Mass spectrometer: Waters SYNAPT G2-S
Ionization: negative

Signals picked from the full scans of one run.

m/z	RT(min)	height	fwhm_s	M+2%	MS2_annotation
384.930	0.62	2.1e3	28	-
145.061	0.71	1.1e3	44	-
189.003	0.77	7.1e3	12	-
358.839	0.77	7.0e3	12	-
300.036	0.77	4.1e3	12	-
127.003	0.77	3.6e3	12	-
119.035	0.77	3.0e3	12	-
146.045	0.77	2.7e3	12	-
254.979	0.85	7.7e4	17	-	C6H7O9S-
216.908	0.85	6.4e4	17	-
175.024	0.85	1.7e4	17	-
154.999	0.85	1.6e4	13	-
243.060	0.85	1.6e4	13	-
194.926	0.85	1.2e4	13	-
456.803	0.85	5.2e3	13	-
218.904	0.85	5.1e3	13	-
232.882	0.85	4.7e3	17	-
124.007	0.85	4.7e3	17	-
115.003	0.85	2.1e3	13	-
134.894	0.85	1.7e3	20	-
566.830	0.90	1.6e3	25	-
151.887	0.90	1.2e3	15	-
191.018	0.98	1.1e6	15	1
111.008	0.98	4.8e5	15	1
405.022	0.98	8.7e4	12	-
173.008	0.98	4.1e4	25	-	C6H5O6-
129.019	0.98	3.0e4	24	-
310.965	0.98	2.5e4	15	-
435.950	0.98	1.9e4	12	-
332.946	0.98	1.3e4	20	-
130.998	0.98	7.7e3	15	-
430.912	0.98	7.3e3	15	-
147.029	0.98	5.9e3	15	-
420.994	0.98	5.2e3	12	-
381.024	0.98	4.8e3	15	-
341.895	0.98	3.4e3	15	-
452.892	0.98	2.8e3	15	-
348.919	0.98	2.3e3	15	-
199.939	0.98	1.4e3	17	-
427.003	1.04	1.7e4	12	-
424.041	1.04	4.8e3	17	-
442.976	1.04	4.0e3	12	-
130.051	1.04	1.9e3	17	-
354.928	1.04	1.2e3	20	-
240.049	1.10	2.4e4	12	-
342.039	1.10	1.6e4	12	-
128.035	1.10	1.3e4	20	-
387.012	1.10	7.1e3	15	-
383.113	1.10	5.4e3	12	-
249.004	1.10	4.1e3	12	-
110.024	1.10	4.0e3	20	-
408.992	1.10	2.4e3	20	-
292.955	1.10	2.0e3	20	-
213.000	1.10	1.4e3	15	-
222.990	1.18	6.2e5	13	-
204.980	1.18	1.5e4	16	-
141.018	1.18	4.7e3	25	-
143.034	1.18	4.3e3	33	-
187.023	1.18	1.1e3	41	-
147.029	1.24	2.6e4	12	-
418.103	1.24	5.4e3	12	-
236.967	1.24	2.3e3	23	-
317.048	1.24	2.0e3	23	-
192.980	1.32	1.5e5	16	-
205.034	1.32	1.0e4	13	-
113.024	1.32	4.5e3	21	-
197.066	1.32	2.1e3	28	-
162.022	1.32	1.4e3	25	-
323.034	1.38	2.6e3	28	-
329.046	1.38	1.5e3	16	-
351.028	1.38	1.5e3	12	-
188.001	1.45	4.8e4	23	-
232.026	1.45	1.8e4	15	-
147.066	1.45	6.7e3	15	-
167.034	1.45	5.6e3	12	-
161.045	1.45	4.9e3	15	-
103.040	1.45	4.1e3	25	-
133.050	1.45	2.6e3	23	-
152.071	1.45	2.2e3	23	-
204.980	1.51	2.1e4	16	-	C6H5O6S-
135.031	1.51	1.6e3	16	-
319.063	1.57	1.9e5	12	-
182.045	1.57	2.0e4	16	-
341.045	1.57	1.9e4	12	-
163.060	1.57	4.9e3	12	-
143.035	1.57	3.4e3	15	-
213.086	1.57	1.6e3	25	-
383.113	1.65	7.1e4	12	4
205.034	1.65	6.4e3	16	-
234.989	1.65	5.6e3	20	-
125.024	1.65	4.3e3	41	-
451.098	1.65	3.5e3	12	-
283.065	1.71	2.1e4	23	-
525.045	1.71	1.7e3	23	-
124.016	1.71	1.5e3	25	-
281.030	1.71	1.3e3	28	-
264.051	1.79	1.6e4	13	-
137.024	1.79	1.4e4	25	-
162.022	1.79	1.0e4	17	-
263.020	1.79	5.8e3	21	-
286.033	1.79	4.1e3	12	-
445.090	1.79	1.4e3	28	-
245.112	1.85	2.8e4	20	-
329.083	1.85	2.3e4	20	-
128.035	1.85	1.1e4	17	-
301.052	1.85	8.6e3	25	-
227.995	1.85	8.5e3	17	-
173.081	1.85	7.4e3	29	-
419.148	1.85	1.5e3	49	-
206.995	1.93	4.3e5	24	-
278.067	1.93	3.6e4	12	-
169.013	1.93	8.0e3	33	-
127.040	1.93	5.8e3	37	-
131.035	1.93	4.6e3	28	-
161.044	1.93	4.1e3	15	-
264.088	1.93	1.3e3	20	-
315.067	1.93	1.3e3	25	-
399.084	1.93	1.3e3	24	-
246.989	1.99	1.4e5	12	-
303.068	1.99	7.2e4	12	-
261.004	1.99	5.9e4	29	-
204.979	1.99	4.4e4	17	-
167.034	1.99	3.7e4	17	-
125.024	1.99	1.5e4	17	-
203.000	1.99	1.2e4	17	-
417.169	1.99	5.6e3	32	-
343.097	1.99	4.3e3	24	-
249.004	1.99	3.5e3	20	-
233.101	1.99	2.3e3	17	-
153.055	1.99	1.4e3	15	-
342.125	1.99	1.4e3	25	-
375.124	2.04	5.4e5	15	-
194.044	2.04	4.3e5	12	-
150.055	2.04	1.3e5	15	-
258.989	2.04	8.5e4	15	-
361.145	2.04	7.2e4	15	-
230.995	2.04	5.4e4	20	-
267.094	2.04	1.8e4	32	-
341.080	2.04	1.8e4	15	-
363.159	2.04	1.3e4	15	-
179.033	2.04	1.1e4	20	-
151.039	2.04	8.5e3	15	-
291.014	2.04	6.8e3	25	-
148.040	2.04	3.5e3	29	-
277.035	2.04	3.1e3	20	-
292.082	2.04	2.8e3	20	-
393.132	2.04	2.3e3	20	-
224.053	2.04	1.6e3	29	-
229.069	2.04	1.6e3	20	-
395.149	2.04	1.6e3	37	-
429.094	2.04	1.5e3	20	-
143.070	2.04	1.5e3	29	-
109.029	2.13	1.2e5	13	-
121.029	2.13	1.2e5	17	-
338.083	2.13	4.9e4	29	-
181.049	2.13	3.3e4	17	-
144.044	2.13	2.4e4	25	-
285.141	2.13	1.3e4	12	-
328.146	2.13	1.2e4	17	-
137.060	2.13	9.3e3	17	-
305.028	2.13	7.9e3	17	-
119.050	2.13	5.2e3	20	-
293.120	2.13	3.5e3	20	-
387.122	2.13	3.4e3	17	-
373.070	2.13	2.9e3	12	-
307.116	2.13	2.4e3	22	-
415.117	2.13	2.0e3	32	-
387.087	2.13	1.4e3	15	-
230.011	2.18	6.5e4	20	-
247.026	2.18	1.2e4	20	-
289.035	2.18	1.1e4	20	-
199.096	2.18	9.0e3	17	-
252.085	2.18	7.3e3	20	-
211.059	2.18	6.6e3	24	-
303.140	2.18	4.3e3	12	-
163.039	2.18	3.1e3	33	-
322.091	2.18	2.9e3	36	-
445.199	2.18	2.8e3	54	-
333.114	2.18	1.9e3	12	-
169.086	2.18	1.7e3	42	-
267.082	2.18	1.5e3	24	-
268.079	2.18	1.4e3	17	-
347.112	2.18	1.2e3	17	-
227.995	2.26	2.4e4	24	-
255.085	2.26	2.1e4	22	-
357.113	2.26	1.8e4	17	-
175.023	2.26	1.4e4	69	-
113.024	2.26	1.1e4	44	-
369.076	2.26	1.1e4	17	-
160.039	2.26	1.1e4	17	-
153.018	2.26	7.2e3	41	-
220.060	2.26	6.4e3	29	-
259.116	2.26	4.2e3	29	-
215.090	2.26	4.2e3	22	-
359.093	2.26	3.0e3	32	-
425.099	2.26	2.9e3	17	-
294.098	2.26	2.4e3	13	-
427.114	2.26	2.1e3	37	-
429.130	2.26	1.8e3	29	-
281.097	2.26	1.1e3	37	-
